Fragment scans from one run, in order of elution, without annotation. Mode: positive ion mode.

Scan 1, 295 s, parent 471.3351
171.138|100 453.307|14 172.141|9 454.306|4 133.086|3 89.060|2 471.335|2 177.112|2

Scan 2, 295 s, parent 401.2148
401.217|100 275.107|5 399.336|4 231.085|3 133.970|2 343.125|2 265.166|2 299.168|2 108.032|2 121.103|2 399.189|2 167.052|2 217.995|2 366.989|2 124.076|2 271.204|1 128.062|1 245.928|1 399.270|1 276.113|1 386.993|1 266.092|1 287.051|1 331.146|1 232.089|1 305.201|1 344.213|1 236.078|1 357.995|1 392.174|1 257.102|1 377.161|1 398.348|1 329.127|1 397.375|1 131.072|1

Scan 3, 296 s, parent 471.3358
171.138|100 453.306|17 172.142|10 454.311|5 89.059|4 133.086|4 471.334|3

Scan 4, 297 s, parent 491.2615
491.263|100 489.264|76 177.114|5 403.181|4 481.466|4 365.158|4 205.098|4 487.728|4 167.100|3 131.066|3 459.204|3 245.185|3 453.352|3 342.160|3 489.341|3 343.165|3 160.126|3 172.139|3 209.152|3 268.142|3 171.144|3 281.227|3 291.194|3 324.196|3 221.136|3 407.126|3 443.111|3 189.127|3 261.137|3 322.693|3 340.267|3 383.137|3 412.974|3 307.282|2 319.117|2 334.736|2

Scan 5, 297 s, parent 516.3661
171.138|100 514.358|20 497.333|16 172.142|9 89.059|5 133.086|4 498.335|3 177.113|3

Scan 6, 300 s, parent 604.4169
171.138|100 602.411|57 585.385|17 172.142|10 133.085|7 586.385|6 89.059|5 604.415|4

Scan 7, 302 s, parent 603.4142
171.138|100 603.413|15 172.142|14 585.384|12 89.059|5 586.391|4 177.115|4 133.085|3 303.213|3 601.389|3

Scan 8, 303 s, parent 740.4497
740.449|100 595.325|3 172.142|2 737.491|2 171.135|2 736.503|2 596.333|1

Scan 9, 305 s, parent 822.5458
171.138|100 822.539|34 133.084|12 429.239|4 173.142|4 806.514|3 805.544|3 167.156|3 411.217|3 225.167|3 172.140|3 357.144|3 447.243|3 171.092|3 379.237|3 460.286|3 161.113|2 307.181|2 437.205|2 791.430|2 425.260|2 816.315|2 177.105|2 172.121|2 323.253|2 496.251|2

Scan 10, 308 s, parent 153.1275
153.126|100 135.116|39 97.066|20 93.067|14 111.117|5

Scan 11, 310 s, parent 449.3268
287.200|100 449.331|88 269.190|53 305.212|28 288.208|18 270.191|14 225.165|14 145.099|12 309.245|11 444.155|8 125.095|8 251.177|7 306.212|7 213.168|7 173.134|7 147.116|6 299.236|6 199.144|6 130.080|6 405.151|5 127.110|5 169.100|5 133.066|5 115.077|4 187.159|4 119.087|4 371.258|4 421.136|4 95.088|4 190.991|4 317.248|4 289.206|4 325.250|4 431.317|4 230.172|3 435.533|3

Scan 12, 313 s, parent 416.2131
119.085|100 135.080|18 120.088|16 129.053|3 91.049|2 221.159|2 416.213|2 115.059|2

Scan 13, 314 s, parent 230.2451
202.220|100 207.965|42 212.169|33 212.193|26 202.146|24 184.029|18

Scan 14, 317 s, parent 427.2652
285.243|100 254.246|20 427.264|13 286.244|10 408.247|10 409.257|10 95.086|8 216.063|8 365.207|7 287.248|7 255.248|5 425.246|4 286.275|4 264.074|3 366.219|3 97.099|3 286.215|3 195.013|3 407.020|3 175.135|3 421.140|3 131.089|3 228.056|3 255.122|3 352.254|3 412.319|3 82.073|2 247.154|2 318.275|2 137.131|2 229.200|2 236.055|2 285.189|2 371.158|2 388.145|2 403.074|2

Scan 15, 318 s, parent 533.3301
533.329|100 98.983|10 405.172|7 277.188|5 395.194|5 159.121|5 177.125|5 225.149|5 81.069|5 187.147|5 470.665|5 291.203|5 365.706|5 178.020|5 463.120|4 205.153|4 531.337|4 119.087|4 486.141|4 183.139|4 255.976|4 477.365|4 500.320|4 143.084|4 474.262|4 488.715|4 123.115|4 137.096|4 218.133|4 449.237|4 274.922|3 231.135|3 507.698|3 508.241|3 239.157|3 354.218|3

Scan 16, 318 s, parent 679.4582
679.465|100 677.414|10 369.156|5 677.289|4 89.061|4 215.172|4 652.430|4 514.233|3 677.473|3 191.181|3 213.018|3 526.248|3 461.201|3 657.424|3 658.764|3 677.376|3 240.137|3 335.212|3 648.403|3 151.112|3 205.025|3 271.132|3 354.148|3 389.175|3 429.272|3 233.151|3 175.090|2 335.156|2 531.011|2 623.404|2 163.039|2 231.144|2 322.236|2 344.126|2 393.046|2 450.272|2

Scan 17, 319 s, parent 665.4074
665.409|100 357.149|34 663.431|29 335.164|21 662.413|11 507.266|10 487.268|9 598.625|9 645.440|9 337.172|8 662.380|8 613.487|8 339.246|7 609.285|7 649.412|7 155.008|7 573.145|7 625.048|7 178.117|7 594.309|7 596.313|7 81.072|6 275.208|6 353.257|6 603.336|6 221.137|6 599.337|6 622.028|6 265.059|6 352.140|6 549.195|6 89.057|6 157.088|6 650.994|6 663.273|6 231.141|5

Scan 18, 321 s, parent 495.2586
495.253|100 175.146|22 435.231|16 493.253|13 375.217|13 437.221|12 133.100|12 121.066|8 376.223|8 493.309|8 119.092|7 479.339|7 173.133|7 222.124|7 191.039|7 321.200|7 459.333|7 253.211|7 349.126|7 176.149|6 308.159|6 445.112|6 377.195|6 217.205|6 203.139|5 378.220|5 175.099|5 235.174|5 343.051|5 355.214|5 403.290|5 448.154|5 455.203|5 479.309|5 236.161|5 476.656|5

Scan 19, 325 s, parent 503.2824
503.281|100 201.170|12 435.156|10 501.298|8 147.121|7 458.156|7 111.082|7 145.127|6 384.053|5 157.100|5 172.125|5 219.212|5 420.177|5 121.065|5 187.121|5 445.083|5 300.197|5 440.154|5 486.279|5 215.132|4 463.113|4 440.108|4 87.041|4 105.047|4 323.264|4 381.097|4 262.063|4 263.228|4 459.156|4 500.781|4 269.215|4 434.157|4 149.025|3 159.998|3 275.108|3 464.184|3

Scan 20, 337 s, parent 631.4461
199.169|100 631.445|12 613.415|11 200.172|11 133.086|7 89.059|5 614.420|3 177.113|2

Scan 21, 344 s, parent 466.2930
325.276|100 466.295|74 448.284|27 313.275|21 326.276|21 294.275|12 216.064|10 449.275|10 405.244|8 98.985|7 436.149|7 459.167|6 314.278|6 458.171|6 83.086|5 229.043|4 393.254|4 327.274|4 419.170|3 242.035|3 460.161|3 287.962|3 232.963|3 401.125|3 171.138|3 462.160|3 279.173|3 371.181|3 89.062|3 97.099|3 133.086|3 311.167|3 323.212|3 135.118|3 438.672|3 252.155|3

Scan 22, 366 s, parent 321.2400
321.243|100 291.184|16 167.077|11 245.244|10 319.233|9 108.086|8 319.334|7 135.114|6 317.099|6 281.246|6 228.194|6 242.165|5 245.197|5 301.239|5 165.092|4

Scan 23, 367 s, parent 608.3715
317.211|100 133.085|81 89.059|66 227.200|54 177.110|53 608.366|49 131.086|32 549.314|31 254.141|30 199.169|29 166.092|27 451.226|26 318.206|21 119.087|21 221.136|20 606.723|20 407.199|19 377.241|18 265.163|18 550.307|17 602.044|17 188.101|16 276.156|16 291.233|15 85.100|15 564.386|15 147.082|15 429.271|15 277.210|14 311.714|14 204.094|14 127.146|14 228.214|14 210.118|13 309.194|13 247.209|13

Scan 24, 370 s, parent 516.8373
227.201|100 133.085|20 89.058|17 228.203|15 177.113|11 221.139|8 516.836|8 165.090|5 121.064|4 155.100|4 183.172|4 508.821|4 146.091|3 508.316|3 188.103|3 301.203|3 127.145|3 323.208|3 451.230|3 178.119|2 199.130|2 109.101|2 85.101|2 232.136|2 291.235|2

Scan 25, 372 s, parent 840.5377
840.539|100 227.200|4 228.204|3 639.356|3 836.588|3 837.507|2 838.011|2

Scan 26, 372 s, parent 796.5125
796.513|100 227.200|3 595.332|3 793.478|2 228.204|2 792.563|2 793.981|1 794.479|1

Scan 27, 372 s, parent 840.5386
840.539|100 227.202|4 228.204|3 836.588|2 639.358|2 837.578|1

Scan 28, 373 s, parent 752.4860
752.487|100 551.305|3 227.200|3 228.205|2

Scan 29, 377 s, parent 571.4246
227.201|100 228.204|17 553.396|13 571.426|9 554.398|4 133.086|4 89.060|4

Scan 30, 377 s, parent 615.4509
227.201|100 228.204|15 597.422|11 615.452|11 133.086|5 89.060|4 598.427|3

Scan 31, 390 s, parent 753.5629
323.254|100 453.297|64 324.260|21 454.300|18 751.484|15 325.274|15 749.467|7 750.472|7 455.308|4 751.414|3 133.087|3 137.097|2 242.289|2 451.289|2

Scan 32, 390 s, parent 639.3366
639.341|100 579.318|24 637.354|23 519.293|18 580.319|12 459.268|12 257.224|10 399.251|9 520.304|6 227.198|5 357.232|5 577.351|5 339.223|5 149.130|4 131.084|4 89.063|4 321.213|4 292.242|3 147.120|3 337.233|3 201.167|3 517.312|3 460.271|3 635.414|3 341.210|3 171.142|3 175.151|3 176.088|3 323.254|3 187.144|2 636.347|2 579.405|2 301.263|2 319.130|2 397.285|2 135.120|2

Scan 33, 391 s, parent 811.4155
811.411|100 809.427|36 809.524|32 751.380|22 752.401|14 749.416|12 807.536|12 631.344|9 571.329|8 691.387|8 691.364|8 750.419|8 511.298|7 451.284|6 690.396|6 808.429|5 689.391|5 173.132|5 629.382|4 283.268|4 309.258|4 808.555|4 101.058|4 157.103|4 149.137|4 633.364|4 449.296|3 572.336|3 121.102|3 297.241|3 632.352|3 117.070|3 175.148|3 253.193|3 752.331|3 147.114|3

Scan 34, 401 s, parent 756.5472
753.405|100 756.548|58 693.387|52 325.273|47 754.404|45 307.261|35 326.278|20 633.361|19 177.110|17 573.335|17 199.135|15 694.387|15 513.317|12 133.085|11 271.247|10 187.151|10 308.269|9 453.306|9 245.228|8 454.304|8 261.263|7 514.326|7 183.139|7 315.699|7 95.081|7 221.139|7 213.165|6 227.211|6 109.104|6 745.514|6 695.397|5 463.249|5 714.967|5 741.228|5 633.302|5 754.938|5

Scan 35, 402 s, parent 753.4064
753.401|100 749.467|55 750.469|54 751.482|34 751.422|29 693.382|23 633.355|12 694.385|11 325.272|11 573.333|10 133.084|9 307.268|9 513.323|7 454.295|6 393.276|6 571.362|5 227.204|5 131.075|5 511.342|5 514.321|5 635.358|4 291.232|4 372.293|4 595.373|4 326.276|4 321.235|4 147.120|4 574.373|4 631.372|3 242.204|3 491.755|3 691.409|3 137.134|3 168.109|3 171.141|3 511.307|3

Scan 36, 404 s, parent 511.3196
511.320|100 255.232|83 227.201|26 256.237|18 89.060|10 177.113|9 133.085|8 500.323|7 232.129|5 508.299|5 221.141|4 211.211|4 509.319|4 199.121|3 155.098|3 228.204|3 257.237|3 500.827|3 508.833|3 501.333|2 131.072|2 135.084|2 283.166|2 337.237|2 466.337|2 379.224|2 199.062|2

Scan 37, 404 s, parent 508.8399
255.233|100 227.201|46 89.059|17 507.297|16 256.232|13 228.207|10 133.085|10 177.114|9 188.107|7 500.328|6 257.242|5 211.208|4 97.066|4 254.151|4 501.326|4 447.262|3 506.366|3 109.101|3 210.115|3 500.825|3 506.343|3 175.099|3 211.135|2 256.295|2 287.687|2 391.239|2 151.149|2 315.721|2 448.278|2

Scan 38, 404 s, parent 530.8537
255.231|100 529.298|24 256.230|16 133.084|11 89.059|7 177.114|5 417.236|4 522.346|4 520.353|3 289.161|3 522.830|3 175.808|3 232.126|3 85.101|2 189.162|2 457.276|2 528.370|2 256.180|2

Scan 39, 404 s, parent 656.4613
227.201|100 656.461|69 87.043|23 228.205|10 133.084|10 653.368|8 613.335|4 355.243|4 90.061|4 229.211|4 534.314|4 654.421|4 477.329|3 241.188|3 387.979|3 408.256|3 139.109|3 311.297|3 127.150|3 197.152|3 593.216|3 113.062|3 119.085|3 478.374|3 227.127|2 516.293|2 519.249|2 311.241|2 357.286|2 421.249|2 147.123|2 254.143|2 371.188|2 461.237|2 131.086|2 219.117|2

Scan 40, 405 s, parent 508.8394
255.232|100 227.200|67 256.236|19 89.060|12 228.204|11 507.293|9 133.087|6 500.330|6 500.826|5 177.113|4 211.207|4 508.838|3 144.076|3 221.141|3 387.252|3 447.267|3 293.198|2 465.336|2 210.112|2 155.099|2 257.234|2

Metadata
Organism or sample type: Homo sapiens
Mass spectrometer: maXis
Study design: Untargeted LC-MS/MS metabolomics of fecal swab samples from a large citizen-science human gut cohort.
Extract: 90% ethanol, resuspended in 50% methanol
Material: feces
Clinical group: unhealthy (not otherwise specified)
Data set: AmericanGut3K dataset
Repository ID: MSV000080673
